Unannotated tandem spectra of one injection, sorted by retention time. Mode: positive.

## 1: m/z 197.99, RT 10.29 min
91.0543 -- 2,
115.9644 -- 4,
118.0652 -- 11,
119.0730 -- 69,
139.0865 -- 3,
197.9913 -- 100

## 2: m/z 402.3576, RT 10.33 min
95.0857 -- 2,
283.2628 -- 100,
402.3576 -- 24

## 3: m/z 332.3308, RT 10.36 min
91.0542 -- 39,
119.0855 -- 6,
212.2371 -- 1,
240.2686 -- 24,
332.3309 -- 100

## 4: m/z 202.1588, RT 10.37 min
106.0654 -- 2,
118.0653 -- 3,
120.0809 -- 1,
130.0650 -- 1,
131.0732 -- 2,
132.0807 -- 6,
144.0809 -- 3,
145.0885 -- 1,
145.1011 -- 1,
146.0963 -- 27,
158.0966 -- 5,
159.1042 -- 2,
159.1169 -- 1,
160.1116 -- 13,
172.1116 -- 1,
173.1200 -- 1,
174.1273 -- 1,
202.1587 -- 100

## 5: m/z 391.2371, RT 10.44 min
81.0698 -- 3,
149.0235 -- 100,
158.0964 -- 27,
167.0338 -- 11,
171.1042 -- 8,
186.1275 -- 8,
190.1227 -- 75,
218.1180 -- 32,
303.1844 -- 10,
305.1247 -- 2,
315.1479 -- 7,
316.1562 -- 3,
317.2316 -- 18,
327.1930 -- 12,
331.1801 -- 34,
331.2183 -- 10,
346.2072 -- 3,
355.2023 -- 3,
359.2160 -- 24,
373.1911 -- 51,
373.2346 -- 4,
376.2137 -- 3

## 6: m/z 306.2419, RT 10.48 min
81.0700 -- 10,
93.0699 -- 10,
95.0856 -- 21,
97.0648 -- 8,
99.0805 -- 9,
107.0856 -- 9,
109.0648 -- 13,
109.1012 -- 9,
119.0856 -- 9,
133.1012 -- 7,
137.0961 -- 12,
147.1168 -- 7,
154.1226 -- 10,
163.1118 -- 7,
165.1275 -- 100,
173.1325 -- 14,
175.1118 -- 9,
191.1431 -- 28,
261.2211 -- 9,
271.2054 -- 8,
289.2158 -- 83,
306.2422 -- 72

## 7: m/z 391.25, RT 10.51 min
149.0236 -- 31,
149.0443 -- 7,
158.0966 -- 20,
167.0554 -- 17,
169.0523 -- 7,
173.1200 -- 15,
223.0637 -- 20,
224.0635 -- 6,
225.0426 -- 23,
225.0621 -- 21,
226.0435 -- 9,
227.0403 -- 34,
229.0196 -- 6,
285.0289 -- 4,
299.0597 -- 10,
300.0627 -- 5,
301.0591 -- 35,
317.2086 -- 51,
327.1930 -- 13,
359.2203 -- 6,
376.1775 -- 6,
391.2458 -- 100

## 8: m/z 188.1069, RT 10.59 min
118.0649 -- 13,
144.0806 -- 2,
145.0884 -- 11,
160.1118 -- 100,
188.1066 -- 8

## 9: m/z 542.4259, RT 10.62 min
85.1012 -- 16,
87.0441 -- 6,
89.0598 -- 100,
99.1173 -- 2,
117.0909 -- 3,
131.0701 -- 2,
133.0860 -- 65,
155.1793 -- 3,
177.1122 -- 26,
221.1397 -- 2,
283.1703 -- 2,
287.2581 -- 3,
371.2267 -- 10,
447.3479 -- 5,
525.3972 -- 10

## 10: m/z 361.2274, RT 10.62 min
118.0651 -- 2,
145.0887 -- 2,
160.1122 -- 75,
188.1070 -- 100,
331.1800 -- 4,
346.2005 -- 6,
361.2277 -- 51

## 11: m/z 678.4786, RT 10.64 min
85.1013 -- 20,
87.0442 -- 23,
89.0598 -- 100,
121.0648 -- 16,
131.0704 -- 9,
133.0860 -- 72,
135.0804 -- 4,
147.0804 -- 11,
149.0961 -- 6,
163.1119 -- 5,
165.0913 -- 11,
175.0965 -- 5,
177.1123 -- 21,
191.1063 -- 4,
221.1384 -- 4,
247.2057 -- 24,
273.2207 -- 4,
291.2315 -- 36,
335.2580 -- 6,
447.3465 -- 4,
661.4517 -- 10,
678.4825 -- 7

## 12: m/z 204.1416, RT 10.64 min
88.1122 -- 7,
92.0165 -- 2,
116.0529 -- 44,
144.1747 -- 5,
148.0791 -- 55,
172.1155 -- 16,
204.1417 -- 100

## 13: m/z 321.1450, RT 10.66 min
88.0217 -- 38,
95.0855 -- 3,
107.0855 -- 3,
109.1011 -- 3,
116.0529 -- 95,
148.0250 -- 100,
158.0964 -- 44,
172.1119 -- 3,
173.1198 -- 16,
184.8889 -- 94,
252.8759 -- 10,
321.1433 -- 22

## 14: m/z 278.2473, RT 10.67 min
79.0545 -- 16,
81.0701 -- 95,
93.0700 -- 32,
95.0856 -- 100,
107.0856 -- 29,
109.1013 -- 54,
121.1012 -- 36,
123.1169 -- 33,
131.0856 -- 17,
135.1168 -- 31,
137.1325 -- 21,
145.1012 -- 18,
147.1170 -- 16,
149.1326 -- 28,
161.1327 -- 19,
163.1482 -- 30,
173.1326 -- 25,
177.1638 -- 21,
187.1482 -- 16,
243.2107 -- 56,
261.2211 -- 90,
278.2474 -- 35

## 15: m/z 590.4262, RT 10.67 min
85.1014 -- 23,
87.0442 -- 14,
89.0598 -- 100,
121.0649 -- 27,
131.0704 -- 6,
133.0860 -- 73,
135.0805 -- 5,
147.0806 -- 12,
149.0961 -- 6,
163.1119 -- 4,
165.0912 -- 20,
177.1125 -- 21,
191.1064 -- 4,
209.1174 -- 9,
221.1384 -- 4,
247.2057 -- 30,
291.2317 -- 42,
335.2580 -- 8,
447.2596 -- 9,
447.3475 -- 5,
461.3320 -- 8,
573.4000 -- 17

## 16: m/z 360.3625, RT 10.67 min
91.0543 -- 41,
113.0598 -- 1,
119.0856 -- 12,
163.0753 -- 1,
240.2686 -- 2,
268.2997 -- 26,
304.1531 -- 1,
324.3620 -- 2,
345.1953 -- 2,
360.3637 -- 100

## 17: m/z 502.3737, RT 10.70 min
85.1013 -- 22,
87.0442 -- 6,
89.0598 -- 100,
93.0699 -- 5,
121.0648 -- 50,
133.0859 -- 69,
135.0804 -- 4,
147.0804 -- 12,
149.0959 -- 6,
163.1115 -- 5,
165.0911 -- 42,
177.1122 -- 19,
209.1173 -- 17,
221.1384 -- 3,
247.2055 -- 25,
271.1540 -- 6,
291.2314 -- 42,
315.1805 -- 4,
335.2574 -- 6,
359.2067 -- 51,
447.3464 -- 4,
485.3469 -- 34

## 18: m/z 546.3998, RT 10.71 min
85.1013 -- 20,
87.0441 -- 11,
89.0598 -- 100,
121.0649 -- 40,
133.0860 -- 71,
135.0804 -- 6,
147.0809 -- 12,
149.0962 -- 13,
163.1118 -- 6,
165.0910 -- 22,
177.1125 -- 23,
191.1068 -- 2,
209.1173 -- 11,
247.2056 -- 22,
291.2314 -- 40,
315.1803 -- 2,
335.2586 -- 10,
403.2329 -- 23,
447.3490 -- 5,
529.3738 -- 20

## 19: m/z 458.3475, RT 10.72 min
85.1013 -- 21,
87.0441 -- 4,
89.0598 -- 80,
91.0543 -- 3,
93.0700 -- 9,
121.0648 -- 69,
133.0860 -- 66,
135.0804 -- 4,
147.0807 -- 9,
149.0965 -- 5,
163.1118 -- 4,
165.0912 -- 52,
177.1123 -- 9,
209.1174 -- 21,
227.1279 -- 7,
247.2058 -- 19,
271.1546 -- 6,
291.2317 -- 21,
315.1801 -- 100,
357.1480 -- 6,
441.3214 -- 32,
447.3449 -- 5

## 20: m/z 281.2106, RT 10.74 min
79.0545 -- 20,
81.0701 -- 48,
93.0700 -- 51,
95.0856 -- 48,
97.0649 -- 21,
105.0700 -- 40,
107.0856 -- 47,
109.1013 -- 23,
119.0856 -- 42,
121.1013 -- 30,
133.1012 -- 45,
135.1169 -- 23,
139.0754 -- 27,
147.0805 -- 39,
147.1169 -- 36,
161.0963 -- 39,
189.1638 -- 68,
213.1641 -- 21,
221.1903 -- 25,
231.1745 -- 42,
249.1850 -- 100,
281.2113 -- 53

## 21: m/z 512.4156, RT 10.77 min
87.0440 -- 3,
89.0598 -- 100,
97.1011 -- 3,
103.0755 -- 2,
113.1324 -- 5,
117.0911 -- 11,
133.0860 -- 83,
151.0963 -- 2,
171.1748 -- 2,
177.1123 -- 17,
221.1388 -- 3,
229.2165 -- 2,
239.1491 -- 3,
256.2635 -- 2,
283.1747 -- 4,
327.2011 -- 41,
447.3458 -- 4

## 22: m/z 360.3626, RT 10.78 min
91.0543 -- 38,
119.0856 -- 10,
163.0760 -- 2,
240.2690 -- 1,
268.2997 -- 26,
324.3618 -- 2,
330.1695 -- 2,
345.1963 -- 3,
360.3639 -- 100

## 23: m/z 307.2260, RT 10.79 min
81.0701 -- 7,
93.0700 -- 5,
95.0856 -- 7,
97.0649 -- 5,
105.0699 -- 4,
107.0856 -- 4,
109.0649 -- 54,
109.1012 -- 3,
119.0856 -- 5,
121.1012 -- 4,
123.0804 -- 4,
133.1013 -- 4,
145.1012 -- 3,
147.1169 -- 4,
163.1119 -- 3,
165.1276 -- 6,
173.1326 -- 4,
191.1431 -- 4,
233.1538 -- 3,
251.1641 -- 30,
289.2158 -- 17,
307.2263 -- 100

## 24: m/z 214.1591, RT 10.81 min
144.0807 -- 4,
145.0887 -- 3,
152.0965 -- 4,
158.0965 -- 12,
159.1044 -- 2,
171.1044 -- 5,
172.1121 -- 10,
173.1199 -- 100,
184.1121 -- 5,
187.1355 -- 2,
199.1355 -- 8,
214.1591 -- 67

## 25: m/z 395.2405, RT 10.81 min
90.9764 -- 1,
159.1036 -- 1,
194.0731 -- 11,
195.1228 -- 1,
222.0681 -- 14,
282.2136 -- 1,
395.2379 -- 100

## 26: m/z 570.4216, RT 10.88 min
85.1013 -- 25,
87.0442 -- 7,
89.0598 -- 100,
99.1170 -- 4,
117.0911 -- 5,
133.0860 -- 67,
177.1122 -- 20,
205.1066 -- 5,
221.1387 -- 5,
243.2336 -- 2,
283.1756 -- 3,
371.2272 -- 17,
447.3470 -- 4,
525.3994 -- 5,
553.4346 -- 7,
570.4208 -- 12

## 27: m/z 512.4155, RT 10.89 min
85.0648 -- 3,
85.1014 -- 17,
87.0441 -- 4,
89.0598 -- 100,
95.0858 -- 2,
97.1015 -- 2,
107.0706 -- 2,
111.1171 -- 2,
117.0908 -- 7,
133.0860 -- 60,
177.1123 -- 17,
257.2478 -- 8,
283.1749 -- 2,
283.2639 -- 3,
301.2734 -- 3,
327.2017 -- 10,
447.3460 -- 2,
495.3893 -- 10

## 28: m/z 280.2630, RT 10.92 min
81.0700 -- 89,
83.0856 -- 56,
93.0699 -- 21,
95.0855 -- 100,
97.1012 -- 42,
107.0855 -- 24,
109.1012 -- 72,
114.0913 -- 21,
119.0855 -- 22,
121.1011 -- 31,
123.1168 -- 39,
133.1011 -- 34,
135.1168 -- 25,
137.1324 -- 19,
147.1168 -- 28,
149.1325 -- 24,
161.1325 -- 26,
163.1481 -- 20,
165.1638 -- 20,
245.2262 -- 85,
263.2367 -- 99,
280.2630 -- 72

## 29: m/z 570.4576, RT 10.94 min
83.0856 -- 5,
85.1014 -- 17,
87.0442 -- 5,
89.0598 -- 100,
97.1012 -- 8,
99.1168 -- 4,
101.0960 -- 7,
103.0754 -- 5,
111.1170 -- 7,
113.1325 -- 12,
117.0911 -- 33,
133.0860 -- 77,
151.0966 -- 3,
171.1744 -- 6,
177.1122 -- 20,
191.1282 -- 5,
229.2162 -- 8,
371.2284 -- 14,
447.3458 -- 8,
448.3485 -- 4,
553.4332 -- 11,
570.4631 -- 5

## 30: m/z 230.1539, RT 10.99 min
118.0649 -- 3,
144.0808 -- 2,
146.0963 -- 4,
148.0871 -- 3,
159.1043 -- 3,
160.1121 -- 25,
174.1277 -- 13,
187.1357 -- 4,
202.1590 -- 100,
230.1551 -- 16

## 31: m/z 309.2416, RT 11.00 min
79.0545 -- 15,
81.0337 -- 11,
81.0701 -- 25,
83.0858 -- 11,
93.0701 -- 24,
95.0492 -- 19,
95.0858 -- 20,
97.1010 -- 17,
105.0700 -- 15,
107.0856 -- 23,
109.1010 -- 17,
119.0855 -- 10,
121.1013 -- 10,
125.0965 -- 14,
133.1013 -- 17,
135.1168 -- 12,
147.1169 -- 15,
151.1118 -- 31,
161.1325 -- 20,
203.1277 -- 11,
231.2106 -- 11,
277.2161 -- 100

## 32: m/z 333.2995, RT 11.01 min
85.1013 -- 27,
89.0598 -- 100,
91.0543 -- 6,
107.0701 -- 5,
133.0860 -- 14,
151.0967 -- 61,
241.2717 -- 3

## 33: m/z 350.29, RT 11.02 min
85.1013 -- 16,
89.0598 -- 78,
107.0703 -- 5,
117.0547 -- 4,
133.0860 -- 15,
151.0966 -- 100,
179.0913 -- 3,
333.2999 -- 5

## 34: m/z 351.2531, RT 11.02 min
81.0701 -- 6,
89.0598 -- 9,
93.0700 -- 14,
95.0492 -- 6,
95.0856 -- 11,
97.0648 -- 7,
107.0856 -- 7,
109.0649 -- 5,
119.0856 -- 6,
121.0648 -- 25,
135.0805 -- 12,
137.0962 -- 7,
151.0967 -- 9,
163.1119 -- 38,
165.1275 -- 5,
167.1432 -- 5,
177.1275 -- 6,
189.1274 -- 6,
191.1430 -- 5,
195.1378 -- 6,
287.2002 -- 10,
319.2267 -- 100

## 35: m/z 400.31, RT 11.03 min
93.0700 -- 3,
95.0856 -- 4,
97.0650 -- 2,
121.0648 -- 5,
135.0804 -- 4,
137.0963 -- 3,
142.9384 -- 2,
163.1119 -- 13,
189.1276 -- 3,
195.1379 -- 2,
287.1999 -- 4,
319.2266 -- 100,
351.2533 -- 4,
400.3120 -- 8

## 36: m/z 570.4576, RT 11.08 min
83.0856 -- 3,
85.1013 -- 16,
87.0442 -- 7,
89.0598 -- 100,
97.1012 -- 4,
99.1169 -- 2,
111.1168 -- 3,
117.0911 -- 5,
131.0335 -- 3,
133.0860 -- 56,
177.1123 -- 19,
221.1384 -- 3,
271.2633 -- 5,
283.1764 -- 3,
315.2893 -- 4,
371.2272 -- 8,
447.3449 -- 3,
553.4321 -- 10

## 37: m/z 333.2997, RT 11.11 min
81.0700 -- 2,
85.1014 -- 52,
89.0598 -- 100,
91.0542 -- 2,
107.0703 -- 4,
117.0913 -- 3,
133.0858 -- 12,
151.0967 -- 59,
283.2425 -- 3,
301.2167 -- 3

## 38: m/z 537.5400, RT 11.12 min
160.0793 -- 3,
281.2948 -- 29,
282.2789 -- 100,
299.3051 -- 18,
310.3108 -- 2,
537.5347 -- 8

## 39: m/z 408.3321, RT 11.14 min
85.1013 -- 19,
89.0598 -- 100,
97.1010 -- 4,
107.0703 -- 7,
117.0545 -- 3,
133.0860 -- 50,
151.0965 -- 7,
177.1123 -- 11,
195.1228 -- 73,
205.1075 -- 4,
223.1177 -- 6,
257.2468 -- 5,
363.3111 -- 52,
393.2258 -- 3

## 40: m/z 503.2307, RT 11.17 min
91.0575 -- 7,
149.0451 -- 20,
153.9865 -- 3,
167.0557 -- 44,
222.7873 -- 4,
239.0942 -- 6,
281.0501 -- 6,
299.0613 -- 100,
314.2345 -- 4,
344.9777 -- 20,
359.0295 -- 5,
415.0355 -- 6,
440.3249 -- 9,
490.4272 -- 4,
499.3271 -- 4

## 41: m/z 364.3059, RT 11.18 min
85.1014 -- 25,
87.0441 -- 3,
89.0598 -- 100,
98.9852 -- 2,
107.0705 -- 8,
117.0548 -- 35,
133.0859 -- 25,
151.0966 -- 99,
161.0814 -- 4,
179.0914 -- 29,
180.8887 -- 2,
238.2079 -- 2,
257.2467 -- 2,
285.2258 -- 2,
319.2835 -- 22,
347.2792 -- 10

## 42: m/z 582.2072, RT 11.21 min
281.2948 -- 36,
282.2789 -- 100,
299.3053 -- 26,
537.5350 -- 28

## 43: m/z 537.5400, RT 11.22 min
281.2947 -- 31,
282.2788 -- 100,
299.3051 -- 22,
537.5349 -- 7

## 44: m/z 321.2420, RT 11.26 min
81.0701 -- 12,
93.0700 -- 9,
95.0492 -- 5,
95.0856 -- 13,
97.0649 -- 9,
105.0699 -- 7,
107.0856 -- 6,
109.0649 -- 54,
109.1012 -- 5,
119.0855 -- 8,
121.1012 -- 6,
123.0805 -- 5,
133.1013 -- 6,
137.0961 -- 6,
147.1169 -- 7,
163.1119 -- 5,
165.1275 -- 50,
173.1326 -- 7,
191.1431 -- 6,
265.1796 -- 14,
289.2158 -- 33,
321.2422 -- 100

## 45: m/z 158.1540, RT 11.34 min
99.0804 -- 2,
102.0914 -- 35,
116.1070 -- 2,
158.1541 -- 100

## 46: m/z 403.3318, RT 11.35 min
105.0335 -- 12,
147.0917 -- 14,
148.0757 -- 100,
165.1024 -- 35,
281.2945 -- 26,
282.2788 -- 11,
403.3318 -- 9

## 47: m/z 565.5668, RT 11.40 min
174.1277 -- 6,
281.2948 -- 30,
282.2787 -- 100,
299.3049 -- 21,
309.3262 -- 34,
310.3099 -- 97,
327.3369 -- 22,
565.5672 -- 16

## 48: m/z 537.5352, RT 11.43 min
281.2948 -- 30,
282.2788 -- 100,
299.3051 -- 22,
537.5351 -- 7

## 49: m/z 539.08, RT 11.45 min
281.2950 -- 6,
282.2758 -- 14,
283.2839 -- 20,
284.2652 -- 4,
299.3049 -- 3,
300.3084 -- 5,
371.1630 -- 100

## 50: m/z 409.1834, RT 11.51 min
89.0421 -- 4,
116.0529 -- 74,
128.1433 -- 2,
172.1155 -- 100,
204.0876 -- 23

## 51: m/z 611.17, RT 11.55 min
89.0595 -- 11,
91.0575 -- 45,
91.9263 -- 10,
107.9668 -- 100,
133.0856 -- 12,
223.0626 -- 23,
281.2946 -- 17,
282.2775 -- 74,
285.0089 -- 19,
299.0614 -- 13,
309.3273 -- 19,
310.3094 -- 62,
311.3141 -- 14,
320.6594 -- 10,
355.0700 -- 69,
357.7247 -- 9,
457.0565 -- 11,
487.7534 -- 9,
533.8332 -- 14,
565.5616 -- 41

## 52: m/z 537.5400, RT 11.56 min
281.2946 -- 31,
282.2788 -- 100,
299.3052 -- 19,
537.5338 -- 7

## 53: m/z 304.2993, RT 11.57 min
91.0543 -- 40,
101.0711 -- 3,
212.2374 -- 25,
304.2993 -- 100

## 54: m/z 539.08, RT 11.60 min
281.2941 -- 4,
282.2756 -- 13,
283.2816 -- 17,
371.1631 -- 100

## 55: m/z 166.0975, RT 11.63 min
84.0446 -- 3,
124.0870 -- 100,
125.0711 -- 10,
125.0822 -- 11,
148.0869 -- 4,
149.0710 -- 4,
149.0824 -- 2,
166.0975 -- 49

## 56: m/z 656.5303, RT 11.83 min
83.0857 -- 5,
85.1013 -- 18,
87.0442 -- 6,
89.0598 -- 100,
97.1013 -- 7,
99.1167 -- 2,
111.1168 -- 4,
117.0910 -- 9,
131.0705 -- 3,
133.0859 -- 60,
177.1122 -- 20,
221.1389 -- 4,
283.1750 -- 2,
313.3096 -- 7,
357.3373 -- 4,
385.1783 -- 5,
415.2545 -- 3,
447.3474 -- 4,
639.5038 -- 7,
656.5288 -- 4

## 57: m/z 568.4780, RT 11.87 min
83.0858 -- 5,
85.1013 -- 19,
87.0440 -- 3,
89.0598 -- 100,
97.1013 -- 8,
99.1170 -- 2,
111.1169 -- 4,
117.0909 -- 4,
125.1326 -- 2,
133.0859 -- 56,
177.1121 -- 20,
221.1387 -- 3,
239.1485 -- 2,
283.1738 -- 3,
313.3091 -- 6,
327.2009 -- 10,
357.3374 -- 4,
447.3459 -- 4,
551.4517 -- 13

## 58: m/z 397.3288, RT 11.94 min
90.9766 -- 4,
107.9668 -- 10,
142.9386 -- 5,
158.9641 -- 2,
301.9167 -- 1,
379.3145 -- 15,
397.3295 -- 100

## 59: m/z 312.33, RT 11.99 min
90.9767 -- 100,
107.9668 -- 94,
130.1591 -- 49,
158.9642 -- 46,
175.9542 -- 10,
226.9516 -- 8,
239.1468 -- 3,
243.9423 -- 4,
256.2633 -- 21

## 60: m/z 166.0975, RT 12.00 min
84.0445 -- 3,
124.0870 -- 100,
125.0710 -- 10,
125.0822 -- 7,
148.0869 -- 3,
149.0716 -- 4,
166.0975 -- 42

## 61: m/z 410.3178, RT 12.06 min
81.0701 -- 26,
93.0700 -- 8,
95.0856 -- 15,
105.0699 -- 6,
107.0855 -- 12,
109.1013 -- 18,
121.1010 -- 14,
123.1166 -- 9,
135.1172 -- 14,
150.0674 -- 14,
151.0755 -- 100,
152.0829 -- 10,
177.0907 -- 4,
189.0911 -- 36,
191.1069 -- 32,
203.1067 -- 18,
204.1107 -- 7,
205.1226 -- 7,
206.1299 -- 12,
229.1221 -- 7,
231.1383 -- 8,
410.3165 -- 45

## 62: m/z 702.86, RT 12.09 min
90.9767 -- 37,
158.9642 -- 53,
226.9518 -- 100,
294.9383 -- 5,
362.9269 -- 22,
430.9169 -- 6

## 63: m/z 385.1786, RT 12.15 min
90.9765 -- 2,
98.8668 -- 3,
107.9670 -- 14,
178.8280 -- 2,
180.8031 -- 2,
239.9465 -- 2,
324.3277 -- 3,
338.6619 -- 2,
385.1788 -- 100

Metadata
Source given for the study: environmental samples
Instrument: Q Exactive
Setting: coral reef
Extract: PPL solid phase extraction
Material: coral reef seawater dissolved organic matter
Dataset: Coral Reef DOM - HRAMP
